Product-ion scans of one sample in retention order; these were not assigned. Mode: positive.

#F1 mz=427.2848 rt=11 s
69.0701 / 100%
81.0700 / 47%
83.0856 / 64%
95.0855 / 63%
107.0855 / 51%
109.1014 / 54%
145.1009 / 39%
214.1072 / 66%
267.1754 / 47%
285.1851 / 43%
349.2535 / 68%
367.2629 / 91%
409.2730 / 81%
427.2878 / 87%

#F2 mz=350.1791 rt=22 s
131.0016 / 4%
139.0728 / 100%
149.0121 / 4%
151.0728 / 61%
153.0882 / 5%
171.0988 / 16%
173.0118 / 11%
177.0068 / 5%
180.0881 / 59%
183.0992 / 17%
191.0228 / 14%
213.1096 / 13%
233.0329 / 6%
251.0438 / 9%

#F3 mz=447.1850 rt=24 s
98.0602 / 3%
136.0619 / 100%
137.0650 / 3%
161.1324 / 2%
180.0881 / 80%
181.0909 / 3%
202.0699 / 3%
235.1078 / 2%
268.1042 / 68%
269.1075 / 5%
368.0687 / 6%

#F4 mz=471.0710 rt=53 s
211.0602 / 4%
213.0784 / 10%
256.0965 / 20%
257.1048 / 40%
285.0286 / 4%
301.0940 / 7%
383.0559 / 55%
384.0601 / 9%
425.0657 / 4%
427.0821 / 29%
428.0857 / 5%
429.0617 / 4%
453.0594 / 6%
471.0718 / 100%

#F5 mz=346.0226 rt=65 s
102.0914 / 24%
123.1169 / 6%
243.0731 / 2%
346.0223 / 100%

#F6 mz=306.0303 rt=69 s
118.0667 / 24%
130.0652 / 19%
146.0602 / 25%
158.0601 / 35%
162.0788 / 14%
163.0867 / 28%
175.0867 / 18%
176.0707 / 18%
221.0289 / 14%
257.0057 / 18%
275.0170 / 100%
276.0201 / 24%
277.0164 / 16%
287.0165 / 55%

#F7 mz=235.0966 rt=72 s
81.0700 / 6%
120.0809 / 12%
161.0961 / 18%
174.0678 / 10%
175.0754 / 36%
185.0598 / 17%
189.0910 / 40%
191.0701 / 17%
193.0489 / 7%
207.0655 / 10%
211.9411 / 7%
217.0853 / 100%
218.0891 / 7%
235.0948 / 62%

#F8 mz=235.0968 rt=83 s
81.0699 / 5%
95.0854 / 5%
119.0857 / 5%
155.1066 / 6%
161.0961 / 18%
174.0677 / 7%
175.0753 / 29%
185.0599 / 13%
189.0910 / 33%
191.0702 / 11%
207.0648 / 7%
217.0856 / 100%
218.0913 / 7%
235.0949 / 51%

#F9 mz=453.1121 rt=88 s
209.0186 / 30%
223.0946 / 7%
253.0084 / 100%
254.0117 / 7%
270.0416 / 7%
270.9900 / 13%
273.0410 / 4%
288.0527 / 7%
311.0491 / 4%
373.0481 / 5%
413.2657 / 5%
415.0990 / 5%
433.1079 / 18%
434.1205 / 6%

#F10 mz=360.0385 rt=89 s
58.0654 / 2%
116.1071 / 5%
123.1166 / 2%
177.0883 / 4%
216.1228 / 3%
257.0899 / 7%
360.0381 / 100%

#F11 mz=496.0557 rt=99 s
203.0018 / 24%
221.0122 / 93%
222.0155 / 5%
239.0230 / 68%
257.0335 / 13%
265.0023 / 34%
283.0126 / 100%
284.0163 / 8%
301.0238 / 23%
306.0272 / 5%
369.0993 / 6%
411.0372 / 5%
455.0291 / 24%
473.0390 / 23%

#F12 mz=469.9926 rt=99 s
205.0844 / 2%
218.9741 / 2%
236.9846 / 2%
320.0155 / 3%
345.9922 / 85%
346.9964 / 14%
362.9964 / 2%
364.0035 / 27%
365.0063 / 2%
382.0146 / 4%
407.9930 / 41%
408.9973 / 8%
426.0024 / 6%
469.9930 / 100%

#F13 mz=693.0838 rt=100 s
92.9104 / 1%
300.7005 / 2%
354.0854 / 2%
357.0380 / 100%
358.0410 / 23%
359.0352 / 88%
360.0377 / 9%
485.0489 / 2%

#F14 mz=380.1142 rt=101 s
81.0699 / 3%
151.0728 / 3%
190.0857 / 6%
223.0945 / 8%
245.0241 / 3%
257.0256 / 12%
287.0349 / 78%
288.0390 / 8%
299.0347 / 100%
300.0385 / 8%
317.0451 / 30%
318.0426 / 2%
335.0562 / 14%
380.1134 / 7%

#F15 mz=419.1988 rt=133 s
149.0231 / 1%
161.0546 / 8%
193.0808 / 4%
205.0809 / 35%
206.0837 / 2%
237.1069 / 11%
249.1071 / 100%
250.1102 / 6%
419.1996 / 13%

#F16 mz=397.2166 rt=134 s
135.1168 / 3%
139.0729 / 29%
141.0883 / 13%
151.0727 / 51%
153.0884 / 44%
161.1321 / 6%
163.0728 / 8%
165.0884 / 63%
181.0834 / 17%
183.0989 / 46%
195.0990 / 100%
227.1250 / 33%
333.1649 / 26%
357.1321 / 15%

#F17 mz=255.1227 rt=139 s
99.0442 / 38%
131.0857 / 16%
145.1013 / 19%
149.0963 / 16%
159.0805 / 23%
163.1119 / 11%
173.0963 / 97%
177.0910 / 38%
191.1068 / 100%
201.0913 / 40%
209.1167 / 11%
219.1016 / 58%
237.1115 / 41%
255.1208 / 53%

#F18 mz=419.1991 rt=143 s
71.0850 / 1%
149.0234 / 2%
161.0546 / 7%
193.0812 / 3%
205.0810 / 41%
206.0824 / 1%
237.1072 / 12%
249.1072 / 100%
250.1100 / 6%
378.1248 / 1%
419.2016 / 18%

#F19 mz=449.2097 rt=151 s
86.0964 / 3%
161.0547 / 13%
173.0545 / 28%
205.0810 / 71%
217.0808 / 29%
237.1072 / 22%
249.1071 / 85%
250.1101 / 3%
279.1174 / 6%
283.0854 / 3%
355.1458 / 3%
387.1723 / 100%
388.1752 / 10%
419.1985 / 20%

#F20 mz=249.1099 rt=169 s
106.0265 / 1%
106.0864 / 2%
107.0104 / 18%
120.0809 / 11%
124.0734 / 43%
125.0210 / 5%
162.0913 / 5%
166.0862 / 7%
208.0946 / 100%
209.0983 / 5%
231.0290 / 4%
231.0992 / 3%
232.0959 / 1%
249.1098 / 81%

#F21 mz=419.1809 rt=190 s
70.0289 / 10%
87.0554 / 30%
97.1013 / 16%
185.0559 / 24%
211.1079 / 19%
213.0509 / 20%
217.1223 / 14%
233.1174 / 21%
244.0972 / 16%
286.1443 / 12%
337.2024 / 10%
359.1239 / 10%
401.1706 / 26%
419.1759 / 100%

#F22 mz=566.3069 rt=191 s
97.1013 / 13%
123.0804 / 4%
141.0660 / 4%
141.0910 / 5%
196.0970 / 15%
282.1701 / 6%
335.1965 / 7%
350.1622 / 4%
351.1700 / 15%
352.1777 / 25%
465.0852 / 7%
522.1553 / 100%
523.1583 / 20%
548.1348 / 4%

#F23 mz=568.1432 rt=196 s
184.0968 / 5%
202.1077 / 2%
351.1703 / 12%
352.1772 / 23%
353.1805 / 6%
422.2099 / 3%
466.0854 / 2%
467.0838 / 6%
522.1507 / 3%
523.1587 / 24%
524.1534 / 100%
525.1566 / 13%
550.1324 / 5%
568.1416 / 9%

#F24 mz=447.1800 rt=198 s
222.0421 / 3%
240.0539 / 9%
241.0767 / 1%
258.0649 / 64%
259.0654 / 3%
276.0754 / 14%
281.0808 / 4%
388.1434 / 2%
405.1324 / 2%
406.1534 / 100%
407.1567 / 13%
424.1641 / 37%
425.1674 / 5%
447.1817 / 11%

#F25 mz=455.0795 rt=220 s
257.0901 / 2%
259.0754 / 3%
287.0703 / 100%
288.0751 / 17%
303.0656 / 3%
305.0806 / 2%
307.0601 / 5%
315.0652 / 85%
316.0719 / 46%
317.0770 / 5%
333.0757 / 16%
334.0797 / 3%
437.0693 / 4%
455.0800 / 4%

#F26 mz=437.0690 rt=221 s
58.0654 / 4%
86.0964 / 3%
112.0506 / 6%
143.0815 / 3%
287.0703 / 53%
288.0748 / 10%
299.0700 / 4%
315.0651 / 67%
316.0724 / 100%
317.0770 / 15%
401.1908 / 3%
418.1790 / 3%
419.2044 / 22%
437.0703 / 11%

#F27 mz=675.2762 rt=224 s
341.1357 / 100%
342.1391 / 10%
357.1309 / 16%
358.1344 / 2%

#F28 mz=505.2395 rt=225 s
84.0808 / 12%
156.1020 / 4%
168.1019 / 21%
170.1175 / 3%
196.0969 / 3%
239.1757 / 4%
267.1704 / 74%
268.1738 / 6%
295.1652 / 100%
296.1684 / 9%
313.1757 / 2%
323.1601 / 17%
477.2451 / 2%
505.2444 / 5%

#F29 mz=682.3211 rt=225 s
95.0492 / 8%
133.1013 / 3%
182.0450 / 10%
201.0912 / 4%
317.1382 / 8%
330.1702 / 25%
331.1743 / 3%
335.1489 / 100%
336.1523 / 11%
341.1357 / 3%
348.1805 / 90%
349.1841 / 10%
363.1776 / 3%
514.7034 / 3%

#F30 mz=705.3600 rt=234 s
247.1670 / 27%
248.1704 / 2%
341.1359 / 46%
342.1393 / 5%
385.1717 / 4%
386.1751 / 3%
387.2143 / 100%
388.2175 / 12%
457.1454 / 2%

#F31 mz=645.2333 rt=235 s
278.9826 / 2%
280.0502 / 1%
334.9957 / 2%
336.0040 / 17%
345.0167 / 6%
350.0555 / 3%
374.0560 / 4%
391.0638 / 2%
392.0666 / 96%
393.0692 / 10%
419.0900 / 2%
448.1290 / 100%
449.1321 / 12%
627.2178 / 1%

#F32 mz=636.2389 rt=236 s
124.0394 / 4%
138.0914 / 2%
180.1019 / 5%
278.0503 / 13%
362.0715 / 2%
401.0817 / 2%
439.1343 / 15%
440.1374 / 3%
442.0847 / 6%
456.1504 / 5%
457.1451 / 62%
458.1475 / 10%
472.1324 / 2%
636.2393 / 100%

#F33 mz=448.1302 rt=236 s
180.1019 / 4%
193.0711 / 3%
236.0895 / 8%
278.9826 / 4%
334.9959 / 3%
336.0042 / 24%
345.0167 / 10%
350.0557 / 5%
374.0558 / 6%
392.0666 / 100%
393.0695 / 13%
405.1632 / 7%
431.1240 / 3%
448.1284 / 59%

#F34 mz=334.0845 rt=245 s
129.0547 / 5%
158.9739 / 8%
176.9845 / 4%
252.0307 / 7%
260.0892 / 6%
270.0423 / 61%
271.0453 / 4%
288.0529 / 63%
289.0548 / 5%
293.0583 / 100%
294.0612 / 9%
311.0688 / 19%
317.1379 / 6%
334.0845 / 16%

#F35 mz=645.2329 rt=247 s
278.9823 / 2%
280.0507 / 1%
334.9953 / 2%
336.0039 / 16%
345.0166 / 6%
350.0556 / 2%
363.0273 / 1%
374.0564 / 4%
391.0647 / 1%
392.0665 / 95%
393.0692 / 10%
419.0895 / 2%
448.1290 / 100%
449.1320 / 14%

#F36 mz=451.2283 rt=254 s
185.0421 / 3%
247.1669 / 2%
277.1225 / 3%
279.1385 / 3%
289.1784 / 4%
319.1883 / 9%
357.2046 / 2%
401.1937 / 9%
415.1724 / 3%
419.2039 / 100%
420.2073 / 14%
433.1824 / 8%
433.2267 / 2%
451.2335 / 64%

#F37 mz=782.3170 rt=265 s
324.0765 / 22%
328.0714 / 25%
336.0039 / 15%
337.0843 / 35%
337.1217 / 42%
338.0814 / 18%
380.1390 / 57%
385.1206 / 27%
392.0662 / 100%
448.1288 / 92%
449.1320 / 15%
485.1604 / 22%
498.1667 / 74%
541.2234 / 24%

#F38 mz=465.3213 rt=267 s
85.0648 / 77%
113.0598 / 65%
143.1068 / 30%
231.1131 / 43%
251.1796 / 48%
269.1902 / 64%
281.2264 / 40%
287.2006 / 39%
393.2789 / 43%
411.2890 / 53%
429.2997 / 62%
447.1991 / 49%
447.3093 / 55%
465.3183 / 100%

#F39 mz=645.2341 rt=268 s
180.1020 / 2%
278.9829 / 2%
334.9958 / 2%
336.0039 / 14%
345.0164 / 6%
350.0551 / 2%
363.0277 / 1%
374.0561 / 4%
391.0630 / 1%
392.0665 / 87%
393.0691 / 9%
419.0896 / 1%
448.1290 / 100%
449.1322 / 12%

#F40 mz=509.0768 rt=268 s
330.9895 / 3%
331.9976 / 3%
347.9926 / 10%
348.9998 / 4%
383.0094 / 4%
388.0236 / 3%
396.9985 / 8%
409.9955 / 3%
414.0028 / 3%
425.0201 / 2%
452.0060 / 5%
453.0141 / 67%
454.0170 / 8%
509.0768 / 100%

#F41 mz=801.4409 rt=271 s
163.0363 / 1%
247.1670 / 35%
248.1703 / 3%
387.2141 / 100%
388.2175 / 14%
392.0664 / 6%
401.1947 / 4%
409.2211 / 1%
437.2158 / 96%
438.2189 / 15%
448.1289 / 7%

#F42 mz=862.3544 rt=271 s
309.0904 / 2%
334.9955 / 2%
336.0038 / 13%
345.0165 / 5%
350.0555 / 2%
374.0557 / 4%
391.0591 / 2%
392.0663 / 91%
393.0690 / 11%
419.0896 / 2%
448.1288 / 100%
449.1318 / 15%
622.1954 / 2%
665.2502 / 2%

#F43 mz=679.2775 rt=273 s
58.0655 / 10%
237.0797 / 8%
255.0905 / 5%
312.1706 / 7%
359.1158 / 13%
377.1271 / 40%
400.1430 / 8%
434.2075 / 100%
434.7090 / 44%
435.2104 / 14%
442.1942 / 10%
442.6942 / 5%
471.1866 / 5%
679.2773 / 33%

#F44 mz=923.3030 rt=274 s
312.1704 / 5%
347.9924 / 2%
396.9973 / 2%
397.2233 / 2%
414.0032 / 1%
452.0059 / 3%
453.0139 / 36%
454.0169 / 5%
508.0800 / 1%
509.0766 / 100%
510.0795 / 15%
666.2578 / 6%
667.2601 / 1%

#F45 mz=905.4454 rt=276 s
215.0816 / 11%
358.1434 / 8%
400.1906 / 13%
415.2340 / 6%
418.2012 / 52%
419.2048 / 9%
437.2160 / 14%
438.2193 / 7%
439.2313 / 68%
440.2342 / 11%
489.2085 / 32%
490.2118 / 17%
491.2181 / 100%
492.2210 / 18%

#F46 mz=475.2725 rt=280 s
182.0420 / 19%
228.0503 / 23%
233.1172 / 38%
325.1794 / 16%
343.1903 / 16%
374.1234 / 28%
378.0509 / 60%
416.1703 / 100%
421.2346 / 35%
434.1154 / 79%
439.2468 / 100%
440.2502 / 20%
457.2554 / 51%
475.2689 / 60%

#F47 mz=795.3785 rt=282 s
212.0449 / 11%
213.0483 / 2%
214.0419 / 9%
306.1420 / 2%
343.1624 / 2%
379.1392 / 12%
380.1427 / 5%
381.1365 / 12%
401.1941 / 2%
403.2098 / 3%
437.2158 / 44%
438.2188 / 20%
439.2311 / 100%
440.2342 / 17%

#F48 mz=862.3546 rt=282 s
334.9959 / 2%
336.0037 / 13%
345.0164 / 5%
350.0551 / 2%
374.0557 / 4%
390.0719 / 4%
391.0622 / 2%
392.0663 / 92%
393.0690 / 10%
446.1333 / 4%
448.1288 / 100%
449.1319 / 14%
622.1962 / 2%
665.2515 / 2%

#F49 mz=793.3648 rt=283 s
212.0449 / 24%
213.0486 / 1%
253.0715 / 1%
343.1626 / 2%
379.1393 / 36%
380.1431 / 4%
392.0668 / 5%
401.1947 / 4%
419.2079 / 1%
437.2158 / 100%
438.2188 / 15%
439.2315 / 2%
448.1289 / 4%
597.2391 / 2%

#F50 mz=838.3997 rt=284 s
120.0445 / 12%
172.0393 / 21%
175.0754 / 12%
190.0500 / 32%
217.1222 / 8%
218.0448 / 12%
233.1172 / 8%
392.0665 / 7%
406.1649 / 15%
415.2340 / 7%
424.1750 / 100%
425.1782 / 16%
439.2312 / 8%
448.1291 / 7%

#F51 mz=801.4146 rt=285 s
178.0838 / 17%
327.1676 / 6%
345.1783 / 49%
346.1817 / 6%
387.1887 / 100%
388.1920 / 11%
401.1948 / 3%
437.2157 / 70%
438.2187 / 17%
439.2310 / 26%
440.2344 / 4%

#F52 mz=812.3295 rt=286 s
336.0041 / 14%
345.0167 / 5%
350.0558 / 18%
391.0739 / 5%
392.0666 / 100%
393.0695 / 15%
419.1288 / 10%
448.1292 / 95%
449.1323 / 18%
517.1509 / 19%
573.2132 / 68%
574.2165 / 15%
614.2237 / 6%
615.2488 / 5%

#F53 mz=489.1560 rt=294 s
180.1019 / 2%
278.9823 / 4%
293.9931 / 2%
334.9956 / 3%
336.0038 / 20%
345.0164 / 9%
350.0558 / 4%
374.0558 / 6%
391.0578 / 3%
392.0663 / 100%
393.0692 / 12%
419.0898 / 2%
448.1288 / 78%
449.1319 / 12%

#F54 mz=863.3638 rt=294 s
336.0040 / 14%
345.0166 / 5%
392.0666 / 96%
393.0694 / 14%
434.1133 / 5%
448.1293 / 100%
449.1325 / 19%
453.2472 / 15%
469.1548 / 6%
576.2292 / 5%
604.2233 / 8%
622.2339 / 9%
666.2601 / 8%
667.2662 / 4%

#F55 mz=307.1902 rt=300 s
81.0700 / 35%
85.0648 / 40%
109.0649 / 73%
129.0547 / 75%
133.1013 / 32%
137.0599 / 100%
145.1013 / 34%
161.0962 / 36%
173.0962 / 37%
210.9765 / 45%
224.9560 / 33%
228.9872 / 51%
289.1801 / 72%
307.1930 / 84%

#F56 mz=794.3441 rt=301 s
334.9989 / 2%
336.0039 / 13%
345.0166 / 5%
374.0566 / 3%
378.0507 / 3%
383.1451 / 3%
391.0707 / 7%
392.0666 / 88%
393.0693 / 10%
419.1750 / 5%
433.2245 / 2%
434.1138 / 4%
448.1291 / 100%
449.1322 / 16%

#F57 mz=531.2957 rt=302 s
67.0544 / 19%
85.0648 / 50%
95.0492 / 27%
113.0598 / 53%
121.0649 / 19%
123.0805 / 21%
267.1746 / 51%
297.2213 / 49%
351.2314 / 20%
391.2631 / 19%
409.2736 / 53%
455.2431 / 35%
513.2850 / 62%
531.2924 / 100%

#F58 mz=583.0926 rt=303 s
315.0653 / 30%
316.0694 / 4%
376.1768 / 2%
386.9931 / 2%
388.0019 / 2%
403.9972 / 3%
405.0054 / 3%
453.0078 / 3%
488.0202 / 3%
509.0194 / 26%
510.0225 / 4%
526.0212 / 3%
527.0305 / 7%
583.0925 / 100%

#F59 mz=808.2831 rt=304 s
336.0040 / 11%
345.0165 / 4%
374.0555 / 3%
376.1762 / 2%
378.0507 / 11%
383.1469 / 2%
391.0613 / 2%
392.0666 / 80%
393.0694 / 9%
417.1877 / 2%
434.1134 / 17%
448.1291 / 100%
449.1320 / 16%
489.1564 / 2%

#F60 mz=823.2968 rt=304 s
278.9823 / 1%
334.9957 / 2%
336.0038 / 12%
345.0165 / 5%
350.0553 / 2%
374.0559 / 4%
391.0597 / 2%
392.0663 / 86%
393.0692 / 10%
419.0900 / 2%
448.1289 / 100%
449.1320 / 15%
489.1552 / 2%
596.1826 / 1%

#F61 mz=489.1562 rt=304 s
180.1018 / 2%
278.9825 / 3%
280.0504 / 2%
334.9958 / 3%
336.0039 / 22%
345.0166 / 9%
350.0555 / 4%
374.0559 / 6%
391.0582 / 3%
392.0663 / 100%
393.0692 / 12%
419.0898 / 2%
448.1289 / 78%
449.1320 / 11%

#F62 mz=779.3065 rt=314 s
278.9822 / 2%
334.9959 / 2%
336.0039 / 14%
345.0166 / 5%
350.0557 / 2%
374.0558 / 4%
391.0599 / 2%
392.0664 / 95%
393.0692 / 12%
419.0902 / 2%
448.1290 / 100%
449.1320 / 16%
582.2020 / 20%
583.2052 / 5%

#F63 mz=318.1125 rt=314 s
95.0492 / 5%
107.0856 / 5%
129.0546 / 4%
153.0183 / 5%
207.0654 / 6%
236.0577 / 4%
254.0697 / 11%
272.0807 / 100%
273.0841 / 6%
277.0859 / 6%
290.0913 / 27%
295.0963 / 27%
301.1434 / 10%
318.1133 / 4%

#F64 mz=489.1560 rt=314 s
180.1019 / 2%
278.9826 / 3%
334.9959 / 3%
336.0039 / 20%
345.0165 / 9%
350.0556 / 4%
374.0559 / 5%
391.0582 / 2%
392.0663 / 100%
393.0692 / 11%
448.1289 / 81%
449.1320 / 12%
470.2789 / 7%
471.2787 / 2%

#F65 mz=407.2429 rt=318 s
103.0603 / 28%
109.1000 / 24%
119.0857 / 27%
123.0441 / 51%
133.1013 / 17%
147.1169 / 15%
189.1639 / 19%
201.0913 / 21%
249.1853 / 28%
311.2007 / 27%
329.2113 / 27%
371.2219 / 100%
372.2257 / 16%
389.2332 / 49%

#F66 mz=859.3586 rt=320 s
165.0548 / 1%
287.1644 / 4%
375.0885 / 2%
526.1893 / 4%
540.1683 / 3%
553.1974 / 1%
554.1841 / 18%
555.1910 / 100%
556.1942 / 19%
662.2537 / 6%
663.2560 / 1%

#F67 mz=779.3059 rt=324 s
278.9823 / 1%
334.9956 / 2%
336.0039 / 14%
345.0164 / 6%
350.0555 / 2%
374.0560 / 4%
391.0587 / 3%
392.0663 / 91%
393.0691 / 10%
419.0899 / 2%
448.1289 / 100%
449.1319 / 15%
489.1555 / 2%
582.2013 / 1%

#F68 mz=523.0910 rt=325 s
345.0053 / 5%
346.0129 / 4%
358.1476 / 3%
362.0083 / 12%
363.0151 / 4%
397.0249 / 4%
402.0396 / 3%
411.0144 / 7%
424.0117 / 3%
428.0190 / 4%
466.0223 / 5%
467.0298 / 58%
468.0327 / 7%
523.0928 / 100%

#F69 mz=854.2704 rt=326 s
362.0081 / 3%
397.0244 / 1%
411.0136 / 2%
428.0187 / 2%
466.0219 / 3%
467.0296 / 32%
468.0325 / 4%
494.0528 / 1%
522.1000 / 1%
523.0925 / 100%
524.0954 / 17%

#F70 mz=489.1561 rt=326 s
180.1018 / 2%
278.9824 / 3%
334.9956 / 3%
336.0038 / 20%
337.0065 / 2%
345.0164 / 10%
350.0555 / 4%
374.0557 / 5%
391.0578 / 3%
392.0662 / 100%
393.0690 / 11%
419.0898 / 2%
448.1288 / 78%
449.1318 / 12%

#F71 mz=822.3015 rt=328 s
336.0040 / 12%
345.0167 / 5%
350.0557 / 2%
374.0561 / 4%
392.0666 / 88%
393.0694 / 12%
419.0904 / 2%
448.1292 / 100%
449.1323 / 16%
552.2049 / 13%
553.2080 / 3%
554.1833 / 12%
555.1868 / 3%
625.1978 / 3%

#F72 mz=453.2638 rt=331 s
69.0700 / 32%
81.0700 / 28%
83.0856 / 23%
95.0856 / 32%
99.0805 / 42%
107.0856 / 26%
109.1013 / 43%
121.1013 / 25%
123.1170 / 31%
165.1276 / 29%
281.1537 / 24%
417.2422 / 28%
435.2526 / 65%
453.2597 / 100%

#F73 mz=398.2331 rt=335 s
105.0700 / 41%
109.0649 / 28%
138.0551 / 36%
161.1325 / 41%
170.0448 / 44%
173.1327 / 40%
188.0555 / 31%
192.1020 / 87%
210.1126 / 100%
227.1795 / 36%
354.2068 / 29%
370.2380 / 95%
380.1548 / 44%
380.2221 / 47%

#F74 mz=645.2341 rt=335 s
278.9827 / 2%
325.1410 / 13%
326.1443 / 13%
327.1468 / 2%
334.9959 / 2%
336.0038 / 16%
345.0164 / 7%
350.0552 / 2%
374.0559 / 4%
392.0665 / 95%
393.0692 / 10%
448.1290 / 100%
449.1322 / 14%
456.2381 / 4%

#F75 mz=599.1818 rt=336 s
212.9722 / 10%
226.9515 / 14%
240.9670 / 80%
258.9773 / 12%
281.9939 / 9%
391.0717 / 13%
403.0834 / 14%
436.3265 / 10%
524.1370 / 20%
540.1619 / 8%
553.1786 / 9%
554.1833 / 87%
555.1890 / 28%
599.1788 / 100%

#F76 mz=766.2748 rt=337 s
336.0038 / 12%
345.0164 / 4%
350.0558 / 2%
374.0559 / 4%
391.0663 / 2%
392.0663 / 85%
393.0691 / 11%
448.1289 / 100%
449.1320 / 16%
496.1791 / 3%
524.1738 / 3%
525.1807 / 8%
569.1702 / 16%
570.1734 / 3%

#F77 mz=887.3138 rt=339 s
336.0039 / 6%
376.0475 / 7%
390.0710 / 17%
392.0667 / 48%
446.1341 / 19%
448.1292 / 57%
496.1801 / 13%
497.1856 / 9%
510.1575 / 9%
524.1736 / 16%
525.1811 / 47%
526.1847 / 9%
569.1705 / 100%
570.1735 / 21%

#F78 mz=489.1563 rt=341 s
180.1019 / 2%
245.1536 / 3%
278.9824 / 3%
334.9953 / 3%
336.0038 / 21%
337.0071 / 2%
345.0164 / 9%
350.0555 / 4%
374.0558 / 5%
392.0662 / 100%
393.0691 / 12%
419.0900 / 2%
448.1288 / 78%
449.1319 / 11%

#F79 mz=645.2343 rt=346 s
278.9820 / 2%
280.0507 / 1%
334.9955 / 2%
336.0039 / 15%
345.0165 / 6%
350.0555 / 2%
374.0559 / 5%
391.0669 / 1%
392.0665 / 97%
393.0694 / 10%
419.0902 / 2%
448.1291 / 100%
449.1322 / 12%
456.2380 / 2%

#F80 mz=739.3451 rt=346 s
325.1410 / 17%
326.1441 / 2%
437.1933 / 100%
438.1967 / 16%

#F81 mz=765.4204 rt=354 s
212.9718 / 28%
230.9825 / 36%
286.0611 / 56%
287.0429 / 20%
310.0604 / 20%
311.0687 / 55%
312.0764 / 74%
324.0771 / 16%
341.0791 / 18%
392.0664 / 100%
448.1289 / 97%
507.2641 / 25%
508.2708 / 18%
568.3166 / 78%

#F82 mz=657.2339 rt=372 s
314.2773 / 2%
334.9958 / 2%
336.0039 / 11%
345.0166 / 4%
350.0554 / 2%
374.0565 / 4%
392.0665 / 87%
393.0693 / 10%
405.0726 / 2%
448.1291 / 100%
449.1322 / 14%
460.1293 / 5%
461.1341 / 2%
657.2329 / 5%

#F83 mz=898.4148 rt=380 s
296.0653 / 97%
297.0694 / 21%
298.0714 / 6%
299.0739 / 1%
459.1778 / 39%
460.1809 / 11%
461.1872 / 6%
462.2253 / 100%
463.2283 / 16%
503.2529 / 2%

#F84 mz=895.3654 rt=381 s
296.0652 / 100%
297.0699 / 11%
459.1775 / 38%
460.1808 / 6%

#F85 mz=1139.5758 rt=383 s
365.1051 / 2%
541.3345 / 17%
542.3382 / 2%
703.3857 / 100%
704.3891 / 19%

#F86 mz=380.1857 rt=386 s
95.0877 / 6%
109.1035 / 4%
135.1194 / 3%
156.0386 / 8%
162.0575 / 7%
190.0501 / 3%
206.0449 / 8%
228.0571 / 4%
279.1535 / 6%
320.2583 / 6%
325.1308 / 3%
360.1800 / 28%
360.6817 / 7%
380.1850 / 100%

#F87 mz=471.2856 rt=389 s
60.0447 / 3%
154.0500 / 1%
216.1597 / 2%
304.1908 / 100%
305.1942 / 13%
316.1907 / 10%
317.1940 / 1%
429.2999 / 1%
471.2849 / 11%

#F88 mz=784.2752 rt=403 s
154.0652 / 7%
184.0735 / 6%
196.1122 / 28%
336.0041 / 13%
376.0349 / 10%
392.0665 / 83%
393.0694 / 12%
432.0976 / 42%
433.1040 / 21%
448.1290 / 75%
449.1321 / 12%
570.1680 / 10%
587.1714 / 100%
588.1742 / 25%

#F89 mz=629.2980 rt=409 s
81.0700 / 3%
93.0699 / 2%
149.1326 / 18%
264.1232 / 2%
275.1644 / 6%
287.1644 / 2%
290.1024 / 2%
327.1590 / 8%
351.1846 / 2%
352.1877 / 2%
440.2431 / 100%
441.2466 / 15%
449.2876 / 5%
467.2982 / 6%

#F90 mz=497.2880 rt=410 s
84.0827 / 1%
89.0617 / 1%
156.1407 / 16%
184.0736 / 3%
198.1124 / 4%
229.0833 / 1%
258.1450 / 1%
301.0860 / 1%
325.2140 / 6%
353.2088 / 7%
371.2192 / 31%
372.2225 / 4%
466.2583 / 1%
497.2846 / 100%

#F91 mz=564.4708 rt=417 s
60.0810 / 1%
73.0648 / 1%
86.0964 / 5%
89.0597 / 1%
124.9998 / 2%
184.0734 / 68%
185.0771 / 2%
282.2795 / 1%
308.2944 / 1%
310.2467 / 3%
338.2411 / 1%
422.3713 / 3%
564.4704 / 100%

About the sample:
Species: Alternaria
Mass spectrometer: Q Exactive
Sample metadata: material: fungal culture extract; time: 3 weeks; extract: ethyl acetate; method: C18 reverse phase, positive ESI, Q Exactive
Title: Chemical and Genetic Fungal Diversity
